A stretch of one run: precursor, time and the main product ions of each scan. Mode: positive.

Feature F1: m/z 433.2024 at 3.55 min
(307.1676,999)
(107.0478,344)
(361.1771,335)
(308.1695,330)
(349.1786,271)
(188.1123,177)
(187.1108,170)
(379.1870,158)
(147.0760,146)
(213.1227,141)
(145.0615,132)
(131.0486,118)
(309.1730,115)
(121.0619,108)
(129.0670,108)
(149.0592,108)
(144.0548,104)
(133.0609,101)
(185.0549,97)
(173.0547,90)
(305.1534,90)
(233.0757,85)
(245.1359,80)
(235.0887,75)
(239.0915,73)
(344.1720,68)
(143.1080,66)
(108.0500,61)

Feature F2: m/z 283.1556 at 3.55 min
(107.0476,999)
(108.0510,230)
(189.1261,179)
(121.0988,170)
(177.1571,112)
(267.0692,112)
(164.0762,97)
(133.0629,94)
(243.2306,94)
(151.0788,85)
(151.1106,82)
(278.0446,82)
(216.0709,79)
(227.1271,79)
(161.0975,76)
(166.1276,76)
(266.2121,76)
(281.1329,76)
(124.0704,73)
(147.0840,73)
(153.1262,73)
(200.0911,73)
(97.0945,70)
(141.1218,70)
(190.1305,70)
(193.1497,70)
(232.0675,70)
(249.1507,70)

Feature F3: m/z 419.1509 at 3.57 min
(205.0836,999)
(167.0689,466)
(217.0854,423)
(235.0950,331)
(383.1472,315)
(265.1051,292)
(206.0896,264)
(247.0937,246)
(219.1051,227)
(145.0621,218)
(203.0673,207)
(173.0573,191)
(190.0600,186)
(331.1116,177)
(115.0532,165)
(330.1098,154)
(157.0613,152)
(117.0682,147)
(291.1032,147)
(128.0613,138)
(401.1607,133)
(187.0720,124)
(146.0668,119)
(218.0864,119)
(208.0500,110)
(384.1529,110)
(249.0525,103)
(161.0601,96)

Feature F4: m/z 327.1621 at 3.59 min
(285.2776,999)
(325.1950,403)
(268.2662,348)
(267.2670,339)
(292.1902,339)
(303.0739,330)
(286.2776,321)
(155.1156,302)
(165.1271,302)
(219.0768,293)
(295.1926,293)
(303.2827,284)
(91.0576,266)
(177.1227,266)
(208.0802,257)
(277.0741,257)
(309.2037,257)
(95.0891,247)
(209.0536,247)
(152.0603,238)
(185.1333,238)
(219.1356,238)
(259.0179,238)
(297.0838,238)
(103.0767,229)
(111.0803,229)
(145.1274,229)
(153.1336,229)

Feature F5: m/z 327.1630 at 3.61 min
(285.2789,999)
(303.2912,438)
(325.1963,428)
(325.2255,387)
(267.2643,346)
(283.1533,336)
(233.1589,306)
(268.2596,296)
(136.0664,285)
(178.0553,285)
(253.1037,285)
(101.0581,265)
(151.0495,265)
(155.1799,265)
(173.1158,265)
(235.1274,265)
(293.1765,265)
(304.2508,265)
(113.0122,255)
(131.1055,255)
(155.1057,255)
(163.0696,255)
(167.1361,255)
(171.1412,255)
(209.1024,255)
(104.0519,245)
(168.0550,245)
(177.0512,245)

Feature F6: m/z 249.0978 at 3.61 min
(205.0855,999)
(198.0601,936)
(98.9732,843)
(159.1102,812)
(137.1306,780)
(158.0712,780)
(212.1088,780)
(219.0669,718)
(229.0457,718)
(233.1196,718)
(91.9324,687)
(123.1156,687)
(187.1486,687)
(231.1416,687)
(234.1803,687)
(131.0805,656)
(149.0938,656)
(209.0248,656)
(161.0950,625)
(230.1332,625)
(147.0133,593)
(205.0343,593)
(247.0924,437)

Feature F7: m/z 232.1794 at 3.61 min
(106.0850,999)
(171.1356,323)
(105.0322,182)
(166.0558,106)
(175.0701,103)
(193.1165,103)
(215.0580,99)
(217.0305,99)
(214.1724,95)
(157.0554,91)
(94.0605,87)
(139.0792,84)
(230.0518,84)
(103.0687,80)
(113.9632,76)
(135.0133,76)
(137.0259,76)
(196.1036,76)
(215.1851,76)
(107.0813,72)
(111.0531,72)
(150.0591,72)
(195.1026,72)
(219.0356,72)
(209.0666,68)
(217.1085,61)

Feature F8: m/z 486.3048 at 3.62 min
(133.0843,999)
(147.0993,913)
(173.1149,765)
(129.0896,701)
(117.0916,659)
(197.0095,574)
(105.0349,553)
(251.1559,553)
(434.1286,553)
(144.1396,531)
(223.0912,510)
(256.1588,510)
(330.1363,510)
(391.0970,510)
(451.2704,510)
(255.0939,489)
(261.1436,489)
(406.1604,489)
(443.1476,489)
(119.0423,467)
(186.1220,467)
(194.1512,467)
(223.1190,467)
(260.1422,467)
(411.2569,467)
(433.2563,467)
(225.1448,446)
(293.2037,446)

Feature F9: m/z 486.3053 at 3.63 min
(147.1009,999)
(367.2189,716)
(469.2910,599)
(129.0890,533)
(249.1465,466)
(217.1400,449)
(287.0775,449)
(232.1234,433)
(444.0895,433)
(110.0621,416)
(134.0907,416)
(191.1270,416)
(193.0833,416)
(280.2001,416)
(425.1695,416)
(133.0797,399)
(159.1126,399)
(287.1365,399)
(348.0481,399)
(356.6613,399)
(173.1159,383)
(205.0524,383)
(256.1842,383)
(267.1600,383)
(311.0436,383)
(313.1404,383)
(352.2296,383)
(433.2176,383)

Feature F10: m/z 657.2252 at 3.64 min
(181.0476,999)
(343.1006,488)
(199.0583,124)
(182.0499,106)
(344.1017,62)
(405.1686,50)
(297.1454,50)
(153.0529,48)
(363.1654,41)
(133.0634,40)
(149.0590,40)
(321.1447,40)
(183.0510,39)
(107.0472,37)
(99.0437,36)
(140.0433,36)
(241.0730,36)
(121.0988,33)
(131.0820,33)
(171.0675,32)
(322.1556,31)
(339.1519,28)
(345.1037,27)
(201.1285,26)
(307.0796,26)
(315.1526,26)
(105.0705,25)
(515.3143,24)

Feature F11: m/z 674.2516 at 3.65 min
(181.0471,999)
(343.0977,511)
(163.0718,496)
(365.1327,353)
(149.0591,215)
(107.0474,143)
(195.0970,125)
(182.0501,120)
(337.1005,120)
(199.0583,118)
(343.1553,118)
(307.0811,110)
(153.0507,102)
(263.1542,92)
(344.1077,87)
(351.2133,84)
(666.2433,82)
(367.4541,79)
(365.2318,77)
(221.1326,74)
(447.1199,72)
(183.0562,69)
(240.1814,69)
(345.1088,69)
(421.0067,69)
(513.2719,69)
(255.0972,66)
(271.1754,66)

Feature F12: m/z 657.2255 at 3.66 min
(181.0476,999)
(343.1002,480)
(182.0516,266)
(149.0580,137)
(297.1445,120)
(107.0463,116)
(339.1567,107)
(133.0660,92)
(155.0700,84)
(489.0439,81)
(283.0799,79)
(207.0992,77)
(514.2996,77)
(199.0568,75)
(315.1545,75)
(487.2210,75)
(345.0966,73)
(322.1443,71)
(321.1430,69)
(325.1057,66)
(366.1304,66)
(381.2247,66)
(141.0888,64)
(315.1881,64)
(395.7386,64)
(301.0896,62)
(342.1907,62)
(383.8981,62)

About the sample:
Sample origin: Homo sapiens
Mass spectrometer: maXis
Material: skin swab
Project: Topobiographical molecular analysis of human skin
